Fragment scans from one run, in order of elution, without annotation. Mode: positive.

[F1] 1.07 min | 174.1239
data <- data.frame(mass = c(69.071, 78.998, 89.964, 90.948, 97.008, 106.992, 107.967, 109.070, 113.964, 114.092, 115.095, 125.003, 126.956, 132.958, 132.970, 134.003, 134.961, 139.075, 149.997, 155.974, 158.003),
  height = c(2, 3, 8, 4, 4, 25, 2, 2, 4, 100, 7, 24, 3, 5, 7, 3, 3, 3, 2, 4, 13))

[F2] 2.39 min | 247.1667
data <- data.frame(mass = c(66.036, 73.037, 78.929, 94.009, 99.864, 105.038, 111.905, 124.087, 125.091, 145.004, 177.967, 185.168, 196.953, 197.195, 224.927, 238.151, 247.166),
  height = c(4, 5, 4, 4, 4, 4, 4, 100, 6, 5, 11, 4, 5, 4, 16, 4, 4))

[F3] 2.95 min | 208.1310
data <- data.frame(mass = c(73.066, 84.960, 102.971, 120.981, 125.986, 143.997, 145.000, 146.030, 158.988, 167.977, 208.131),
  height = c(2, 100, 16, 3, 28, 37, 2, 6, 2, 2, 41))

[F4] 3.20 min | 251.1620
data <- data.frame(mass = c(59.050, 62.058, 80.949, 144.817, 161.077, 169.792, 182.160, 223.896, 229.075, 251.162),
  height = c(5, 5, 12, 5, 6, 5, 6, 6, 10, 100))

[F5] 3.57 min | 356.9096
data <- data.frame(mass = c(64.978, 79.872, 90.977, 113.886, 154.122, 169.787, 173.006, 186.979, 204.057, 220.935, 288.922, 292.143),
  height = c(6, 6, 100, 6, 7, 6, 6, 6, 6, 49, 24, 7))

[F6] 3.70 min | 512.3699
data <- data.frame(mass = c(83.891, 84.917, 84.926, 109.101, 151.156, 154.123, 155.126, 171.149, 172.153, 193.852, 202.115, 237.029, 274.323, 300.730, 323.233, 325.248, 326.252, 341.243, 342.247, 353.682, 392.109, 493.942),
  height = c(4, 4, 4, 6, 4, 100, 9, 87, 7, 4, 4, 4, 4, 4, 9, 24, 6, 21, 7, 4, 5, 4))

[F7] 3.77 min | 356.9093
data <- data.frame(mass = c(51.922, 60.035, 75.966, 80.949, 90.977, 164.026, 182.897, 220.934, 261.156, 262.143, 267.826, 288.922),
  height = c(5, 4, 5, 7, 100, 6, 5, 78, 5, 6, 6, 36))

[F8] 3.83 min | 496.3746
data <- data.frame(mass = c(65.020, 109.102, 128.954, 154.123, 155.126, 171.149, 172.153, 235.177, 292.916, 307.239, 308.222, 325.248, 326.251, 407.043, 474.576),
  height = c(2, 7, 3, 100, 13, 99, 9, 3, 3, 5, 4, 43, 10, 2, 3))

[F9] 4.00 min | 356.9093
data <- data.frame(mass = c(56.964, 85.035, 90.977, 138.002, 140.126, 217.222, 220.934, 279.330, 288.922, 299.970, 315.295),
  height = c(5, 5, 100, 5, 6, 6, 81, 6, 43, 5, 7))

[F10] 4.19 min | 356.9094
data <- data.frame(mass = c(51.931, 55.938, 60.035, 60.921, 71.007, 79.085, 81.070, 90.977, 100.858, 145.053, 220.935, 288.922),
  height = c(3, 4, 4, 4, 4, 4, 4, 100, 4, 5, 54, 25))

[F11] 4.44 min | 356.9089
data <- data.frame(mass = c(78.872, 90.977, 171.220, 177.215, 220.935, 264.000, 288.921, 289.928, 314.068, 338.036),
  height = c(4, 100, 4, 4, 72, 6, 27, 6, 5, 5))

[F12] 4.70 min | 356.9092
data <- data.frame(mass = c(51.012, 70.929, 80.948, 90.977, 96.922, 116.055, 123.102, 128.982, 140.171, 164.906, 176.217, 220.935, 283.208, 288.922, 289.175),
  height = c(3, 4, 5, 100, 5, 4, 4, 4, 5, 4, 4, 77, 5, 34, 6))

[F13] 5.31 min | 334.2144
data <- data.frame(mass = c(80.948, 81.019, 90.977, 91.889, 94.027, 95.035, 108.042, 136.073, 150.089, 151.097, 156.105, 165.112, 166.084, 177.125, 180.099, 183.174, 194.115, 220.131, 234.147, 318.241, 318.678, 334.214),
  height = c(20, 49, 32, 5, 50, 5, 12, 9, 9, 22, 4, 15, 12, 4, 14, 7, 8, 100, 6, 12, 5, 46))

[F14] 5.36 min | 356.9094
data <- data.frame(mass = c(55.985, 63.016, 65.971, 82.946, 90.977, 91.888, 91.913, 97.084, 104.891, 203.771, 220.935, 239.743, 250.284, 288.921),
  height = c(4, 5, 4, 7, 100, 7, 5, 5, 5, 5, 67, 5, 5, 24))

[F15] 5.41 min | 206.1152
data <- data.frame(mass = c(73.066, 80.948, 84.960, 102.971, 116.053, 120.981, 125.986, 143.997, 162.007, 166.098, 179.086, 206.115),
  height = c(4, 6, 100, 13, 4, 3, 35, 42, 4, 2, 13, 9))

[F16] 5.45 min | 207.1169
data <- data.frame(mass = c(73.066, 80.949, 84.960, 102.971, 120.981, 125.986, 143.997, 162.008),
  height = c(5, 3, 100, 16, 4, 30, 37, 2))

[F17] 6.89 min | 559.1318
data <- data.frame(mass = c(51.067, 55.958, 73.047, 89.001, 90.977, 91.058, 91.888, 92.993, 130.034, 198.841, 223.187, 225.060, 239.150, 264.168, 287.006, 302.936, 359.067, 463.515, 559.132),
  height = c(6, 6, 15, 5, 23, 17, 12, 7, 7, 7, 7, 13, 8, 7, 8, 6, 9, 8, 100))

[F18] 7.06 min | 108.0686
data <- data.frame(mass = c(66.035, 67.042, 67.055, 68.050, 69.045, 80.050, 80.099, 81.045, 81.058, 82.053, 93.045, 108.069),
  height = c(17, 11, 10, 12, 6, 14, 5, 6, 7, 7, 9, 100))

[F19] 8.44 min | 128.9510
data <- data.frame(mass = c(77.999, 86.007, 87.005, 88.953, 96.010, 111.969, 112.967, 113.964),
  height = c(13, 6, 100, 3, 10, 5, 5, 73))

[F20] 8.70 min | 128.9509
data <- data.frame(mass = c(77.999, 84.045, 86.007, 87.005, 88.953, 96.010, 97.008, 111.969, 113.964),
  height = c(12, 3, 6, 100, 2, 12, 3, 5, 72))

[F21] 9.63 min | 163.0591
data <- data.frame(mass = c(55.055, 55.935, 80.946, 84.960, 89.060, 98.956, 98.987, 102.971, 105.034, 105.935, 116.952, 116.967, 116.998, 119.997, 135.008, 139.030, 139.982, 140.982, 141.025, 142.035, 144.992, 163.060),
  height = c(8, 12, 15, 100, 6, 8, 28, 14, 13, 9, 8, 35, 32, 6, 17, 18, 98, 8, 34, 6, 16, 15))

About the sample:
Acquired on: Q Exactive
Study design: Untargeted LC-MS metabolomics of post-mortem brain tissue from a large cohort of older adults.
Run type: blank
Project: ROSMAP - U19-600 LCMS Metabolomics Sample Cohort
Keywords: brain
MassIVE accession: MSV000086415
